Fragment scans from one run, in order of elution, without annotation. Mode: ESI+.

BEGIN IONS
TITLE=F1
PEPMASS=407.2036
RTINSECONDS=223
97.0678 18
107.0867 18
167.0742 18
189.0127 16
248.9857 16
251.1328 18
371.2010 24
405.1957 23
405.2541 20
407.2050 100
END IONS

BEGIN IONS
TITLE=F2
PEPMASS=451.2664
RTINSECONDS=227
227.1297 25
245.1400 16
251.0813 15
261.1389 16
265.1402 19
291.1386 16
403.6844 17
431.2261 44
449.2506 37
451.2650 100
END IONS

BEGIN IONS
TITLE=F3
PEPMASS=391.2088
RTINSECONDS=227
127.0987 12
128.0434 12
179.1116 13
201.0087 12
219.1103 13
255.0907 12
291.1555 21
389.1957 29
389.2433 16
391.2091 100
END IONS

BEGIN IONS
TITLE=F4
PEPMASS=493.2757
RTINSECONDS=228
137.0596 33
195.0620 31
255.1703 30
303.1217 29
309.1507 34
324.1529 32
449.1929 38
481.9263 29
491.2562 100
493.2802 81
END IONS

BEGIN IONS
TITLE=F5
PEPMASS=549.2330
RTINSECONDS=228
93.0719 32
101.0576 33
151.1113 33
195.1037 35
265.1468 100
325.1648 35
468.2103 34
493.2657 35
503.2556 36
534.3203 38
END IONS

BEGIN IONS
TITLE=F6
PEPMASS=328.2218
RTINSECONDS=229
151.1138 31
169.1218 32
181.1197 32
189.1252 31
209.1214 42
246.1658 30
253.1511 37
263.1465 30
282.1853 57
295.1913 100
END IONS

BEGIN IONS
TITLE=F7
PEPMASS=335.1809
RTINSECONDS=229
133.0995 14
138.0687 14
141.0943 13
143.1074 14
153.1304 14
200.1091 16
226.1584 14
239.1458 14
279.1641 15
335.1826 100
END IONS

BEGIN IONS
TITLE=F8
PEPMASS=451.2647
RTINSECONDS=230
113.0618 16
167.0717 21
251.1273 34
295.1381 15
364.7017 16
391.2183 25
415.2496 16
433.2470 15
449.2520 43
451.2675 100
END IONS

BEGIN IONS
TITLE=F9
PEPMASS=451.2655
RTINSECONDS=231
144.0760 17
157.0884 21
227.1257 21
231.1260 19
275.1461 21
335.1811 24
413.2192 19
431.2271 40
449.2467 35
451.2667 100
END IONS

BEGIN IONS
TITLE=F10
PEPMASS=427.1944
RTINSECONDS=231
107.0907 28
109.0658 31
165.1260 36
177.0571 37
183.0691 32
207.1389 27
210.0914 27
237.1140 27
425.2435 27
427.1939 100
END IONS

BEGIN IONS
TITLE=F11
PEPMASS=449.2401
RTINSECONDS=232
99.0454 59
149.0956 46
245.1340 51
247.1252 52
261.1351 48
267.1491 44
275.1530 48
431.2353 100
433.2538 74
447.3017 48
END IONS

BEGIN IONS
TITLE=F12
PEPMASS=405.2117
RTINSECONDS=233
157.0907 37
189.1142 33
213.1136 28
227.1247 100
231.1234 37
369.2227 34
373.2185 31
385.2364 36
387.1985 78
403.2072 33
END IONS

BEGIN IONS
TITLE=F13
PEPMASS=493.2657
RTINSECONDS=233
222.1625 41
227.1251 39
228.1327 44
251.1614 40
255.1411 44
305.1614 84
473.2406 44
475.2581 79
491.2607 78
493.2660 100
END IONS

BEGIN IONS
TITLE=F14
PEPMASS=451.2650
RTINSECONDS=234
125.0964 45
175.0946 33
213.1175 36
251.1122 36
251.1628 45
252.1787 33
431.2386 40
433.2454 36
449.2462 90
451.2653 100
END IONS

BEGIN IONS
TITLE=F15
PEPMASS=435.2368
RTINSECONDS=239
107.0853 81
139.1094 65
335.2169 69
361.1879 65
368.1166 65
400.1544 75
417.2593 88
419.2844 77
433.2133 87
433.2547 100
END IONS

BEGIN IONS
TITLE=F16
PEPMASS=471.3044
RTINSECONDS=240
202.1077 24
261.1068 61
267.1214 26
283.1493 28
324.2142 23
331.1839 24
371.2119 22
453.2407 28
455.2904 23
471.3065 100
END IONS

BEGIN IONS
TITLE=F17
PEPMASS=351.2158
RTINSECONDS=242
97.9899 25
99.0454 21
148.0881 24
165.0873 24
174.1302 23
177.0223 21
193.0929 22
218.1055 24
335.1797 22
349.1999 100
END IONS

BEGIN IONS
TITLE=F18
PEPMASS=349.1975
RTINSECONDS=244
125.0998 7
169.0853 7
172.0921 6
193.0560 7
235.0914 8
251.1283 9
265.1106 7
273.1868 6
333.2227 8
349.1985 100
END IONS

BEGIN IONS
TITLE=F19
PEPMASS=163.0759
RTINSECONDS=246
105.0335 28
163.0760 100
END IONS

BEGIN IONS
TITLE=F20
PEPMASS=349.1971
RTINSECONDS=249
113.0575 18
173.1177 26
181.1214 20
189.1140 19
195.1364 15
213.1487 14
277.2136 16
295.2285 15
333.1716 27
349.1966 100
END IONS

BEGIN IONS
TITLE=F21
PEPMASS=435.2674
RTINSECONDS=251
165.1568 10
167.0715 14
209.0724 13
279.1671 11
313.2139 10
332.1757 11
417.2690 11
419.2451 10
433.2258 13
435.2710 100
END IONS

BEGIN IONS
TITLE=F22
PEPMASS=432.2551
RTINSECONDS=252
95.0495 84
100.0808 84
159.0815 91
195.1062 84
196.1144 84
209.1154 84
227.1354 100
271.1760 82
415.2118 89
417.2609 98
END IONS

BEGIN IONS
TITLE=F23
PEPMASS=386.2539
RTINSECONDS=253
95.0922 21
109.0616 23
137.0974 30
174.1384 23
185.1149 25
194.1110 21
359.1507 24
368.2433 100
369.2473 31
386.2512 53
END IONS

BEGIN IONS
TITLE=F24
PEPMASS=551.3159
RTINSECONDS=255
184.0750 34
191.0715 28
291.2093 24
294.2076 24
309.1673 41
435.2351 30
548.2845 30
549.2984 100
549.3298 49
551.3203 73
END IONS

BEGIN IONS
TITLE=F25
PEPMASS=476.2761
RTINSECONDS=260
105.0719 66
167.1027 100
173.1232 66
177.0945 92
213.0450 56
231.0997 65
287.1530 60
383.1715 58
457.2075 69
457.2717 77
END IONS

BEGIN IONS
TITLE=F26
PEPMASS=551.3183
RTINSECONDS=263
181.1265 35
184.0755 41
187.1117 42
249.1174 48
251.1268 49
283.0902 35
335.1852 43
530.3250 43
549.3040 100
551.3262 99
END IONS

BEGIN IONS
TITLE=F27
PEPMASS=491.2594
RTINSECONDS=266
173.1360 22
181.1197 29
227.1275 33
228.1345 23
245.1423 22
246.1388 23
335.1812 27
471.2579 40
472.1998 18
491.2627 100
END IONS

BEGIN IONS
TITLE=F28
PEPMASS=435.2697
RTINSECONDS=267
153.0917 17
165.0518 18
169.0918 20
209.1178 17
213.1610 20
265.1334 21
353.1414 19
415.2393 23
433.2551 68
435.2692 100
END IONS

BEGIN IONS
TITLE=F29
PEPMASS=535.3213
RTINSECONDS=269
137.1198 18
213.1489 17
279.0906 34
348.1289 17
462.3924 17
516.3077 18
517.3229 25
533.2653 34
533.3029 66
535.3234 100
END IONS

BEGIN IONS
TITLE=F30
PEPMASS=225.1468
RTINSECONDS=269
95.0901 19
121.0692 18
180.9842 14
191.1511 14
207.0883 14
207.1430 17
207.1672 15
209.0633 18
209.1546 21
225.1470 100
END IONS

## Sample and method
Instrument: maXis
Method: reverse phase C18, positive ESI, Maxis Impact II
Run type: blank
Study: Lululemon clothes study
